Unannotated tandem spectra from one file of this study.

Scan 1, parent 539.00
dominant: m/z 73.000 / 147.000 / 221.000
intermediate: m/z 51.000 / 57.000 / 65.000 / 77.000 / 207.000 / 281.000 / 355.000

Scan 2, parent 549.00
dominant: m/z 43.000 / 73.000 / 129.000
intermediate: m/z 41.000 / 45.000 / 57.000 / 70.000 / 71.000 / 130.000 / 133.000

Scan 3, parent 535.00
dominant: m/z 45.000 / 73.000 / 74.000 / 75.000 / 155.000 / 163.000 / 193.000 / 325.000 / 341.000 / 342.000

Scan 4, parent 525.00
dominant: m/z 41.000 / 57.000 / 91.000 / 219.000
intermediate: m/z 55.000 / 77.000 / 115.000 / 119.000 / 220.000 / 234.000

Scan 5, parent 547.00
dominant: m/z 41.000 / 43.000 / 57.000 / 65.000 / 71.000 / 73.000 / 91.000 / 119.000 / 129.000
intermediate: m/z 190.000

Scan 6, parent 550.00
dominant: m/z 42.000 / 43.000 / 55.000 / 56.000 / 57.000 / 70.000 / 71.000 / 73.000 / 85.000 / 401.000

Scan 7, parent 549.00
dominant: m/z 41.000 / 43.000 / 50.000 / 59.000 / 63.000 / 69.000 / 85.000 / 108.000 / 135.000 / 139.000

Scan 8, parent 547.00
dominant: m/z 73.000 / 147.000 / 221.000
intermediate: m/z 45.000 / 74.000 / 207.000 / 222.000 / 281.000 / 295.000
minor: m/z 75.000

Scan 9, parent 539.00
dominant: m/z 41.000 / 43.000 / 71.000 / 149.000 / 167.000
intermediate: m/z 55.000 / 56.000 / 76.000 / 104.000 / 150.000

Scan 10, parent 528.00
dominant: m/z 73.000 / 267.000 / 281.000
intermediate: m/z 45.000 / 74.000 / 75.000 / 251.000 / 268.000 / 282.000 / 355.000

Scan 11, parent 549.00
dominant: m/z 41.000 / 43.000 / 55.000 / 66.000 / 67.000 / 69.000 / 73.000 / 82.000 / 93.000 / 281.000

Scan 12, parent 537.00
dominant: m/z 42.000 / 51.000 / 57.000 / 60.000 / 69.000 / 70.000 / 77.000 / 135.000 / 204.000 / 205.000

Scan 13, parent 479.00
dominant: m/z 43.000 / 57.000 / 123.000 / 159.000 / 187.000 / 189.000
intermediate: m/z 42.000 / 89.000 / 161.000 / 258.000

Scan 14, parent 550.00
dominant: m/z 73.000 / 149.000
intermediate: m/z 55.000 / 71.000 / 97.000 / 104.000 / 127.000 / 150.000 / 167.000 / 207.000

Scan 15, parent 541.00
dominant: m/z 41.000 / 43.000 / 55.000 / 57.000 / 91.000 / 115.000 / 117.000 / 129.000 / 130.000 / 163.000

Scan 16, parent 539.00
dominant: m/z 73.000 / 147.000 / 221.000
intermediate: m/z 45.000 / 74.000 / 207.000 / 222.000 / 281.000 / 295.000
minor: m/z 75.000

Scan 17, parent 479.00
dominant: m/z 43.000 / 71.000 / 86.000
intermediate: m/z 58.000 / 69.000 / 85.000 / 100.000
minor: m/z 45.000 / 88.000 / 99.000

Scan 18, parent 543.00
dominant: m/z 41.000 / 43.000 / 45.000 / 55.000 / 57.000 / 69.000 / 71.000 / 73.000 / 117.000 / 267.000

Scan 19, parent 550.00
dominant: m/z 62.000 / 63.000 / 91.000 / 119.000 / 185.000 / 216.000
intermediate: m/z 53.000 / 65.000 / 69.000 / 186.000

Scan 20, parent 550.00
dominant: m/z 73.000 / 88.000
intermediate: m/z 41.000 / 43.000 / 55.000 / 57.000 / 71.000 / 74.000 / 101.000 / 147.000

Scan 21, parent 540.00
dominant: m/z 73.000 / 147.000 / 221.000
intermediate: m/z 148.000 / 207.000 / 208.000 / 267.000 / 281.000 / 355.000 / 429.000

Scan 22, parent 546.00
dominant: m/z 45.000 / 165.000 / 178.000 / 194.000
intermediate: m/z 152.000 / 166.000 / 176.000 / 177.000 / 179.000 / 209.000

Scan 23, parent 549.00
dominant: m/z 51.000 / 66.000 / 77.000 / 79.000 / 91.000 / 94.000 / 104.000 / 105.000 / 133.000 / 134.000

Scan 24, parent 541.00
dominant: m/z 41.000 / 73.000 / 147.000 / 149.000
intermediate: m/z 57.000 / 70.000 / 104.000 / 133.000 / 167.000 / 249.000

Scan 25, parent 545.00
dominant: m/z 43.000 / 57.000 / 59.000 / 73.000 / 89.000 / 125.000 / 133.000 / 149.000 / 152.000 / 182.000

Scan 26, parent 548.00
dominant: m/z 73.000 / 147.000 / 149.000
intermediate: m/z 41.000 / 57.000 / 207.000 / 208.000 / 221.000 / 281.000 / 355.000

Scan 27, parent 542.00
dominant: m/z 73.000 / 147.000 / 149.000
intermediate: m/z 57.000 / 59.000 / 148.000 / 207.000 / 221.000 / 249.000 / 281.000

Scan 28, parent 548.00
dominant: m/z 82.000 / 95.000 / 123.000
intermediate: m/z 41.000 / 54.000 / 55.000 / 67.000 / 81.000 / 83.000 / 124.000

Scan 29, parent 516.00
dominant: m/z 133.000 / 135.000 / 151.000
intermediate: m/z 45.000 / 68.000 / 75.000 / 77.000 / 105.000 / 134.000 / 152.000

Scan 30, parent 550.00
dominant: m/z 40.000 / 41.000 / 42.000 / 55.000 / 67.000 / 68.000 / 69.000 / 70.000 / 98.000
intermediate: m/z 53.000

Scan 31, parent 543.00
dominant: m/z 73.000 / 147.000 / 221.000
intermediate: m/z 59.000 / 74.000 / 148.000 / 207.000 / 281.000 / 355.000
minor: m/z 222.000

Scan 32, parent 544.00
dominant: m/z 42.000 / 73.000
intermediate: m/z 44.000 / 45.000 / 50.000 / 56.000 / 69.000 / 74.000 / 105.000 / 147.000

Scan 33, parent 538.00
dominant: m/z 79.000 / 94.000
intermediate: m/z 45.000 / 46.000 / 48.000 / 63.000 / 64.000
minor: m/z 47.000 / 65.000 / 84.000

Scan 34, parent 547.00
dominant: m/z 73.000 / 147.000 / 221.000
intermediate: m/z 74.000 / 207.000 / 222.000 / 281.000 / 295.000
minor: m/z 75.000 / 148.000

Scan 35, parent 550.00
dominant: m/z 73.000 / 147.000
intermediate: m/z 45.000 / 74.000 / 207.000 / 221.000 / 281.000
minor: m/z 75.000 / 282.000 / 341.000

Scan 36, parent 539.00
dominant: m/z 41.000 / 43.000 / 57.000 / 69.000 / 70.000 / 73.000
intermediate: m/z 42.000 / 45.000 / 55.000 / 109.000

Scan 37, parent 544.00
dominant: m/z 73.000
intermediate: m/z 74.000 / 85.000 / 147.000
minor: m/z 41.000 / 43.000 / 45.000 / 67.000 / 79.000 / 92.000

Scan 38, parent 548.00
dominant: m/z 43.000 / 59.000 / 91.000 / 92.000 / 93.000 / 117.000 / 119.000 / 193.000 / 207.000 / 209.000

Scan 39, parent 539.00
dominant: m/z 41.000 / 43.000 / 55.000 / 57.000 / 70.000 / 71.000 / 149.000 / 167.000
intermediate: m/z 56.000 / 150.000

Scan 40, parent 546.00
dominant: m/z 43.000 / 55.000 / 57.000 / 58.000 / 64.000 / 71.000 / 99.000
intermediate: m/z 69.000 / 81.000 / 97.000

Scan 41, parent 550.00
dominant: m/z 73.000
intermediate: m/z 58.000 / 71.000 / 74.000 / 147.000 / 207.000 / 221.000 / 281.000
minor: m/z 57.000 / 355.000

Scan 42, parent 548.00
dominant: m/z 73.000 / 147.000
intermediate: m/z 74.000 / 85.000 / 207.000 / 221.000 / 249.000 / 281.000 / 355.000
minor: m/z 295.000

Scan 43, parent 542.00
dominant: m/z 73.000 / 147.000
intermediate: m/z 74.000 / 221.000 / 281.000 / 355.000
minor: m/z 207.000 / 222.000 / 267.000 / 282.000

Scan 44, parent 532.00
dominant: m/z 73.000 / 147.000 / 221.000
intermediate: m/z 74.000 / 81.000 / 207.000 / 222.000 / 281.000 / 355.000 / 429.000

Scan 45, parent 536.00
dominant: m/z 73.000 / 147.000 / 221.000 / 281.000
intermediate: m/z 71.000 / 207.000 / 222.000 / 341.000 / 355.000
minor: m/z 223.000

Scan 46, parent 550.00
dominant: m/z 41.000 / 57.000 / 85.000
intermediate: m/z 43.000 / 55.000 / 56.000 / 67.000 / 69.000 / 73.000 / 95.000

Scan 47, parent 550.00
dominant: m/z 73.000 / 147.000 / 221.000
intermediate: m/z 74.000 / 148.000 / 207.000 / 222.000 / 281.000 / 295.000
minor: m/z 75.000

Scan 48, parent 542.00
dominant: m/z 126.000 / 193.000 / 251.000 / 267.000 / 268.000
intermediate: m/z 45.000 / 75.000 / 179.000 / 269.000 / 283.000

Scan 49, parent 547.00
dominant: m/z 73.000 / 147.000
intermediate: m/z 69.000 / 81.000 / 83.000 / 84.000 / 97.000 / 207.000 / 221.000 / 281.000

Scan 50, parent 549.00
dominant: m/z 41.000 / 73.000 / 149.000 / 207.000
intermediate: m/z 43.000 / 147.000 / 191.000 / 193.000 / 221.000 / 341.000

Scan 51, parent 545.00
dominant: m/z 41.000 / 43.000 / 44.000 / 55.000 / 59.000 / 72.000 / 73.000
intermediate: m/z 57.000 / 69.000 / 147.000

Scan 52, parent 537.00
dominant: m/z 91.000
intermediate: m/z 41.000 / 92.000 / 104.000 / 105.000 / 133.000
minor: m/z 65.000 / 78.000 / 117.000 / 119.000

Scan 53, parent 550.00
dominant: m/z 73.000 / 327.000
intermediate: m/z 45.000 / 81.000 / 328.000 / 329.000 / 415.000 / 416.000
minor: m/z 193.000 / 417.000

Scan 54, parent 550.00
dominant: m/z 57.000 / 73.000 / 163.000 / 191.000
intermediate: m/z 41.000 / 45.000 / 74.000 / 75.000 / 135.000 / 401.000

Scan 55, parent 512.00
dominant: m/z 73.000 / 147.000 / 221.000
intermediate: m/z 55.000 / 84.000 / 98.000 / 207.000 / 222.000 / 281.000 / 295.000

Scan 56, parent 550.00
dominant: m/z 73.000 / 147.000 / 207.000 / 221.000
intermediate: m/z 41.000 / 43.000 / 57.000 / 69.000 / 281.000 / 355.000

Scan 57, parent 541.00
dominant: m/z 107.000 / 135.000
intermediate: m/z 43.000 / 57.000 / 71.000 / 85.000 / 91.000 / 95.000 / 105.000 / 129.000

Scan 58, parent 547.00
dominant: m/z 41.000 / 43.000 / 55.000 / 57.000 / 59.000 / 70.000 / 77.000 / 85.000
intermediate: m/z 53.000 / 153.000

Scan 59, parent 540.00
dominant: m/z 41.000 / 45.000 / 65.000 / 79.000 / 85.000 / 99.000 / 113.000 / 127.000 / 169.000 / 170.000

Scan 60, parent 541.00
dominant: m/z 41.000 / 57.000 / 99.000 / 153.000 / 175.000
intermediate: m/z 43.000 / 55.000 / 68.000 / 195.000 / 217.000

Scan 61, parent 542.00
dominant: m/z 73.000 / 147.000
intermediate: m/z 207.000 / 221.000 / 281.000 / 355.000
minor: m/z 45.000 / 148.000 / 222.000 / 429.000

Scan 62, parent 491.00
dominant: m/z 207.000 / 208.000 / 209.000
intermediate: m/z 45.000 / 59.000 / 96.000 / 97.000 / 133.000 / 191.000 / 193.000

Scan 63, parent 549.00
dominant: m/z 73.000 / 147.000
intermediate: m/z 45.000 / 74.000 / 207.000 / 221.000 / 281.000 / 355.000 / 356.000
minor: m/z 148.000

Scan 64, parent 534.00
dominant: m/z 41.000 / 43.000 / 56.000 / 57.000 / 71.000 / 139.000 / 152.000 / 165.000 / 301.000 / 303.000

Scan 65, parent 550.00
dominant: m/z 41.000 / 73.000 / 82.000 / 109.000
intermediate: m/z 43.000 / 54.000 / 55.000 / 79.000 / 81.000 / 110.000

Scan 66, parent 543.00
dominant: m/z 73.000 / 147.000
intermediate: m/z 59.000 / 74.000 / 207.000 / 221.000 / 281.000 / 355.000 / 429.000
minor: m/z 148.000

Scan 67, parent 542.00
dominant: m/z 73.000 / 147.000
intermediate: m/z 74.000 / 207.000 / 221.000 / 281.000 / 355.000
minor: m/z 75.000 / 148.000 / 222.000

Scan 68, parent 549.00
dominant: m/z 41.000 / 43.000 / 55.000 / 57.000 / 67.000 / 69.000 / 111.000
intermediate: m/z 71.000 / 73.000 / 82.000

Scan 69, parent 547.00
dominant: m/z 73.000 / 147.000
intermediate: m/z 74.000 / 148.000 / 207.000 / 221.000 / 281.000 / 355.000 / 429.000
minor: m/z 222.000

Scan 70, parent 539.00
dominant: m/z 73.000 / 147.000 / 221.000
intermediate: m/z 74.000 / 148.000 / 207.000 / 281.000 / 355.000 / 429.000
minor: m/z 222.000

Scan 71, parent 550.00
dominant: m/z 50.000 / 51.000 / 76.000 / 103.000 / 130.000 / 197.000
intermediate: m/z 63.000 / 75.000 / 77.000 / 131.000

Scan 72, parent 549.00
dominant: m/z 51.000 / 75.000 / 79.000 / 111.000 / 139.000 / 165.000 / 276.000
intermediate: m/z 50.000 / 74.000 / 77.000

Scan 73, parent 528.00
dominant: m/z 44.000 / 73.000 / 155.000 / 163.000 / 341.000
intermediate: m/z 43.000 / 193.000 / 325.000 / 342.000 / 343.000

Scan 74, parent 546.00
dominant: m/z 73.000 / 123.000 / 159.000 / 187.000 / 189.000
intermediate: m/z 63.000 / 89.000 / 161.000 / 207.000 / 258.000

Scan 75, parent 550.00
dominant: m/z 45.000 / 57.000 / 71.000 / 76.000 / 103.000 / 105.000 / 128.000 / 129.000 / 143.000 / 198.000

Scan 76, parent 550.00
dominant: m/z 73.000 / 147.000 / 221.000
intermediate: m/z 57.000 / 74.000 / 148.000 / 207.000 / 281.000 / 355.000 / 429.000

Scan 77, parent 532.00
dominant: m/z 73.000 / 74.000 / 75.000 / 112.000 / 237.000 / 272.000
intermediate: m/z 98.000 / 133.000 / 238.000 / 307.000

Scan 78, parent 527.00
dominant: m/z 51.000 / 67.000 / 73.000 / 77.000 / 85.000 / 106.000 / 108.000 / 212.000 / 213.000
intermediate: m/z 42.000

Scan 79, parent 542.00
dominant: m/z 41.000 / 57.000 / 73.000 / 120.000 / 162.000 / 236.000
intermediate: m/z 44.000 / 128.000 / 132.000 / 138.000

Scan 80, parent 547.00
dominant: m/z 41.000 / 43.000 / 45.000 / 55.000 / 77.000 / 79.000 / 85.000 / 107.000 / 113.000 / 169.000

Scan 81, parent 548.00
dominant: m/z 53.000 / 67.000 / 68.000 / 92.000 / 93.000 / 94.000
intermediate: m/z 41.000 / 54.000 / 91.000 / 121.000

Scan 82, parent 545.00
dominant: m/z 41.000 / 43.000 / 44.000 / 69.000 / 85.000 / 95.000 / 105.000 / 124.000 / 137.000 / 209.000

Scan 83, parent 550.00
dominant: m/z 51.000 / 77.000 / 79.000 / 91.000 / 97.000 / 105.000 / 119.000 / 133.000 / 134.000
intermediate: m/z 293.000

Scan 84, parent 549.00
dominant: m/z 134.000 / 135.000 / 162.000 / 190.000 / 208.000 / 210.000
intermediate: m/z 68.000 / 91.000 / 106.000 / 225.000

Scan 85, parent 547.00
dominant: m/z 43.000 / 55.000 / 73.000 / 327.000
intermediate: m/z 72.000 / 85.000 / 98.000 / 100.000 / 328.000 / 415.000

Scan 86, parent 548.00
dominant: m/z 41.000 / 43.000 / 82.000 / 85.000 / 109.000 / 124.000 / 137.000
intermediate: m/z 55.000 / 69.000 / 123.000

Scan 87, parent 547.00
dominant: m/z 133.000 / 207.000 / 208.000
intermediate: m/z 45.000 / 73.000 / 75.000 / 96.000 / 191.000 / 209.000 / 223.000

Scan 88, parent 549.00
dominant: m/z 73.000
intermediate: m/z 41.000 / 67.000 / 77.000 / 83.000 / 109.000 / 147.000 / 281.000 / 401.000 / 402.000

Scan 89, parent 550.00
dominant: m/z 41.000 / 43.000 / 55.000 / 57.000 / 82.000 / 109.000 / 123.000 / 124.000
intermediate: m/z 67.000 / 71.000

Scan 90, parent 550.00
dominant: m/z 43.000 / 57.000 / 91.000 / 133.000 / 149.000
intermediate: m/z 41.000 / 71.000 / 99.000 / 177.000 / 193.000

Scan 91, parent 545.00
dominant: m/z 41.000 / 43.000 / 55.000 / 74.000 / 87.000
intermediate: m/z 42.000 / 45.000 / 57.000 / 59.000 / 75.000

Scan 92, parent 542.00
dominant: m/z 49.000 / 73.000
intermediate: m/z 45.000 / 59.000 / 74.000 / 147.000 / 341.000
minor: m/z 325.000 / 342.000 / 429.000

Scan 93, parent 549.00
dominant: m/z 41.000 / 43.000 / 57.000 / 69.000 / 71.000 / 85.000 / 124.000 / 137.000
intermediate: m/z 55.000 / 138.000

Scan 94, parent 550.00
dominant: m/z 71.000 / 73.000 / 76.000 / 401.000
intermediate: m/z 40.000 / 52.000 / 55.000 / 83.000 / 84.000 / 111.000

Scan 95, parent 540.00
dominant: m/z 41.000 / 43.000 / 55.000 / 56.000 / 57.000 / 71.000 / 73.000 / 82.000 / 85.000 / 123.000

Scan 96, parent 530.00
dominant: m/z 41.000 / 69.000 / 81.000
intermediate: m/z 55.000 / 67.000 / 68.000 / 79.000 / 93.000 / 95.000 / 121.000

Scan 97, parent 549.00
dominant: m/z 41.000 / 43.000 / 44.000 / 57.000 / 69.000 / 71.000 / 85.000
intermediate: m/z 55.000 / 56.000 / 70.000

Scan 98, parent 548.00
dominant: m/z 41.000 / 59.000 / 69.000 / 70.000 / 73.000
intermediate: m/z 44.000 / 57.000 / 147.000 / 221.000 / 401.000

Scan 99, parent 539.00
dominant: m/z 117.000 / 130.000 / 131.000
intermediate: m/z 41.000 / 43.000 / 55.000 / 75.000 / 84.000 / 101.000 / 129.000

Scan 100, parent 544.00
dominant: m/z 45.000 / 50.000 / 51.000 / 77.000 / 78.000 / 103.000 / 104.000
intermediate: m/z 43.000 / 52.000 / 63.000
